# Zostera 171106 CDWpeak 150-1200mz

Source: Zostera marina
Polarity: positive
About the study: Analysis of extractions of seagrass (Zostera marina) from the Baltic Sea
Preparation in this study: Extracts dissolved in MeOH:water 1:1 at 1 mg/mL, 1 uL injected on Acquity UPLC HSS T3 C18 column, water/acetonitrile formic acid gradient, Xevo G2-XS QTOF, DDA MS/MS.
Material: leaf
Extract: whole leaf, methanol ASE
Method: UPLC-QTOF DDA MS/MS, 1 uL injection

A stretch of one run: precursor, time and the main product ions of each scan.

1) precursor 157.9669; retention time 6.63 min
strong (>30%): 158.096 158.154
medium (5-30%): 158.003
weak (<5%): 157.053 157.071 157.079 157.086 157.097 157.108 157.173 158.056 158.062 158.075

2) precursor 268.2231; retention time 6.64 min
strong (>30%): 152.060 158.981 167.041 172.008 176.053 185.884 186.880 189.955 212.208 226.160 227.114 227.161 228.233 230.247 235.214 249.134 249.188 251.074

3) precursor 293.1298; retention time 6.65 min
strong (>30%): 221.117 239.129
medium (5-30%): 165.057 175.111 176.113 179.103 193.125 195.174 202.057 222.122 277.209 277.220
weak (<5%): 179.115 183.988 203.115 222.113 249.187 277.300

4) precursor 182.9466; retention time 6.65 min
strong (>30%): 152.983 153.003 159.115 161.063 167.984 169.149

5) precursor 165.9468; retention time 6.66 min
strong (>30%): 155.981

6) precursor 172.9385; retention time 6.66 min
strong (>30%): 158.002 158.014
medium (5-30%): 157.099 158.095 158.145 159.072 163.990

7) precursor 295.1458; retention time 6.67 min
strong (>30%): 193.122 203.108 213.876 213.890 214.908 215.888 221.116 221.133 222.129 253.160 258.288 277.185 295.147
medium (5-30%): 181.094 189.170 214.891 225.888 256.273

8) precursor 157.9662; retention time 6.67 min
strong (>30%): 158.096
medium (5-30%): 157.102 158.003 158.152 158.158
weak (<5%): 156.962 156.981 156.996 157.066 157.082 157.111

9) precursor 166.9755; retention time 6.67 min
strong (>30%): 149.992 151.030 153.979 155.974
medium (5-30%): 156.101

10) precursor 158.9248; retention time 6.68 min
strong (>30%): 155.170 156.077

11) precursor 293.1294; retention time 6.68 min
strong (>30%): 154.087 160.130 188.910 209.926 210.938 213.854 213.889 235.114 236.940 237.227 248.165 251.139 253.153 254.825 256.259 260.212 277.209 278.234

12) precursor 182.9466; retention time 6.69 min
strong (>30%): 151.119 158.155 168.086

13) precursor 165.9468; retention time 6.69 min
strong (>30%): 155.974

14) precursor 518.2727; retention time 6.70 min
strong (>30%): 184.073
medium (5-30%): 167.113 209.994 249.107 277.139 301.199 306.132 317.824 351.151 353.139 397.129 420.307 438.153 439.175 463.249 479.083 481.255 512.447

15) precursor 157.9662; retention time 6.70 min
strong (>30%): 158.003 158.096 158.153
medium (5-30%): 157.103
weak (<5%): 156.966 156.985 157.066 157.078 157.088 157.116 157.132

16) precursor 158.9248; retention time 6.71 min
strong (>30%): 157.088

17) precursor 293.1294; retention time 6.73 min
strong (>30%): 172.868 209.928 211.939 213.892 251.167 277.218
medium (5-30%): 160.125 175.140 179.143 193.081 211.014 214.895 238.106 249.189 250.964 254.031 254.289 256.260

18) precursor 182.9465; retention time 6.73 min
strong (>30%): 150.089 150.098 155.085 159.019 165.165 167.013 167.103 169.124 179.909

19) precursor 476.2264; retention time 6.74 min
strong (>30%): 335.259
medium (5-30%): 261.223 304.264 336.262 396.114
weak (<5%): 305.269 337.254 394.113

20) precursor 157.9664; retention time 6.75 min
strong (>30%): 158.097 158.154
medium (5-30%): 157.105 158.003
weak (<5%): 156.968 156.978 157.010 157.057 157.074 157.088 157.098 157.115 157.131 157.137 158.117 158.124

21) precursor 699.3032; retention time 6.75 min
strong (>30%): 184.071 314.219 363.049 488.881 518.735 537.301 537.324 539.675 611.262 686.098
medium (5-30%): 161.097 213.053 260.074 437.083 455.776 530.701 577.936 604.146

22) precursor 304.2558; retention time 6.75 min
strong (>30%): 184.885 212.235 223.909 225.916
medium (5-30%): 156.894 172.863 182.890 212.271 213.248 222.867 223.886 225.904 263.181 264.076 275.099 287.248 289.181 289.204

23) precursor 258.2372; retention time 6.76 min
strong (>30%): 172.987 209.175 213.126 216.047 217.000 217.009 217.953 218.904 218.987 219.050 219.955 220.967 221.119 231.944 242.222

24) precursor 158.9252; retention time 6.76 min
strong (>30%): 157.090

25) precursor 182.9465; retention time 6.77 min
strong (>30%): 151.079 158.872 160.828 161.059 165.054 170.097 173.036 178.081

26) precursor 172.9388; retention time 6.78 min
strong (>30%): 158.001
medium (5-30%): 153.175 154.962 157.974 158.067 159.071 159.113 166.051 170.095

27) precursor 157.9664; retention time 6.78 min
strong (>30%): 158.001 158.095
medium (5-30%): 158.154
weak (<5%): 156.987 157.060 157.071 157.083 157.093 157.102 157.109 157.129 158.071 158.118

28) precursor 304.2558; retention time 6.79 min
strong (>30%): 184.881 184.891 192.944 223.106 223.900 223.985 225.917 262.867 273.076 304.252
medium (5-30%): 172.866 176.125 223.215 225.867 234.075 263.874 264.216 271.210

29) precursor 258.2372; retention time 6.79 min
strong (>30%): 157.092 171.037 172.045 173.014 177.163 177.953 203.106 217.005 217.867 219.044 220.991 240.277 243.189 245.099
medium (5-30%): 156.010 210.939 218.184 221.158

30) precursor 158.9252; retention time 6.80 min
strong (>30%): 158.096
medium (5-30%): 158.001 158.153 159.090 159.098 159.110 159.120
weak (<5%): 157.994 158.074 158.965 159.080 159.155 159.163

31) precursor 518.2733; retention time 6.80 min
strong (>30%): 184.072
medium (5-30%): 500.313
weak (<5%): 185.077

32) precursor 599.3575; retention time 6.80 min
strong (>30%): 165.090 221.155 233.152 507.350 508.355
medium (5-30%): 157.101 163.111 167.106 171.115 185.133 203.142 207.138 209.130 223.149 237.145 281.190 299.198 312.207

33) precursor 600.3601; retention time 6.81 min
strong (>30%): 165.091 221.153 233.153 507.348 508.347
medium (5-30%): 151.074 157.101 159.115 163.111 167.108 183.117 197.132 203.144 207.137 222.158 223.148 281.193 299.199

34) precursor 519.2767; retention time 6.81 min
strong (>30%): 184.073
medium (5-30%): 500.322
weak (<5%): 185.074 501.322

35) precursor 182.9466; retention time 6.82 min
strong (>30%): 151.068 159.085 162.094 165.070 167.087 168.099

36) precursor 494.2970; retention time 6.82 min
strong (>30%): 236.149 476.340
medium (5-30%): 237.151 393.756 412.125 477.325 477.349
weak (<5%): 162.114 240.154 242.153 252.082 307.014 334.202 413.129 417.172 433.346 478.344 479.353

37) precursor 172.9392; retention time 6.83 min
strong (>30%): 158.000
medium (5-30%): 157.100 157.799 158.101 159.111 160.092 162.065

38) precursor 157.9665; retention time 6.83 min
strong (>30%): 152.072

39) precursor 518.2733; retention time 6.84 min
strong (>30%): 184.072
medium (5-30%): 184.083 185.071 338.019 377.132 395.123 395.140 500.321 500.337
weak (<5%): 258.115 335.247 339.182 396.129 419.259 500.300 508.509

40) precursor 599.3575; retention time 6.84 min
strong (>30%): 165.091 221.154 233.153 281.192 507.349
medium (5-30%): 151.075 157.104 159.118 167.106 171.114 197.135 203.142 207.138 209.133 223.149 286.192 373.254 508.355

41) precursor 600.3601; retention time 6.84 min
strong (>30%): 165.092 221.153 233.156 507.351 508.351
medium (5-30%): 157.101 159.116 167.107 183.117 185.131 189.128 203.149 207.138 209.134 223.152 233.139 281.197 373.261

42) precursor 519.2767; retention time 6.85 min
strong (>30%): 184.075
medium (5-30%): 185.073 355.850 397.133 413.269 438.151
weak (<5%): 191.974 312.019 312.979 339.174 399.752 404.227 419.250 439.175 439.764 444.754 500.330 501.306

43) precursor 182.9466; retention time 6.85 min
strong (>30%): 151.077 165.084 179.018

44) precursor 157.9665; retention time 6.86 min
strong (>30%): 155.130

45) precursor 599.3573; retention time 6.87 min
strong (>30%): 157.101 165.091 167.108 169.098 221.129 221.149 221.161 222.162 233.156 247.151 507.344 507.367 508.359
medium (5-30%): 185.140 197.112 199.152 207.138 237.161

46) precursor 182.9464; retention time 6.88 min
strong (>30%): 155.089 165.050 165.096

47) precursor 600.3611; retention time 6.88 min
strong (>30%): 165.093 171.117 213.130 221.155 233.157 237.156 507.348 507.366
medium (5-30%): 151.073 165.104 167.106 195.117 203.141 207.139 235.172 247.141 300.206 508.365

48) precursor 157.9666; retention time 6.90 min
strong (>30%): 153.016 155.137

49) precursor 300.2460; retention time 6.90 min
strong (>30%): 172.864 174.875 174.931 176.863 185.122 217.883 218.197 227.170 229.157 232.233 233.128 250.159 262.146 269.127 271.169 285.304 290.190 297.223

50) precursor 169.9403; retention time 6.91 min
strong (>30%): 155.977

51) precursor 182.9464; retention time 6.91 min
strong (>30%): 151.077 152.973 164.119 166.959 167.013 173.017 178.996 179.984

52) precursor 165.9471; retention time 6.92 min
strong (>30%): 165.982
weak (<5%): 165.056 165.069 165.132 166.069 166.083 166.092 166.128

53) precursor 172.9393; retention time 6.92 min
strong (>30%): 158.000 158.010
medium (5-30%): 154.108 154.832 157.075 158.980 159.091 159.107

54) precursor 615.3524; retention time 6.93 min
strong (>30%): 165.087 165.098 221.154 523.351 524.353
medium (5-30%): 159.115 167.114 173.130 181.122 203.149 207.137 209.127 215.148 221.130 235.145 285.196 287.207 414.723

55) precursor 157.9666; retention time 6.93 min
strong (>30%): 153.188

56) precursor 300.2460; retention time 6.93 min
strong (>30%): 151.072 207.136 209.141 217.864 217.889 271.168
medium (5-30%): 159.116 181.132 187.113 189.128 189.137 197.124 208.120 221.160 239.190 255.219 259.170 269.185

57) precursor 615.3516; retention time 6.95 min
strong (>30%): 195.122 207.140 221.156 523.344 523.370
medium (5-30%): 157.102 163.111 183.117 188.117 201.130 203.138 203.149 233.154 237.990 249.168 312.218 325.211 524.349

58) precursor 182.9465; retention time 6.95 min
strong (>30%): 151.073 154.097 157.098 157.104 165.057 178.997

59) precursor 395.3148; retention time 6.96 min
strong (>30%): 377.355
medium (5-30%): 197.203 296.288 296.303 378.355
weak (<5%): 357.142 357.155

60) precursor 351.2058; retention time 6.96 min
strong (>30%): 161.137 241.196 259.192 259.205 260.213
medium (5-30%): 162.136 172.116 175.132 175.148 215.186 231.216 248.123 254.868 261.219 267.023 272.880 295.897 337.150
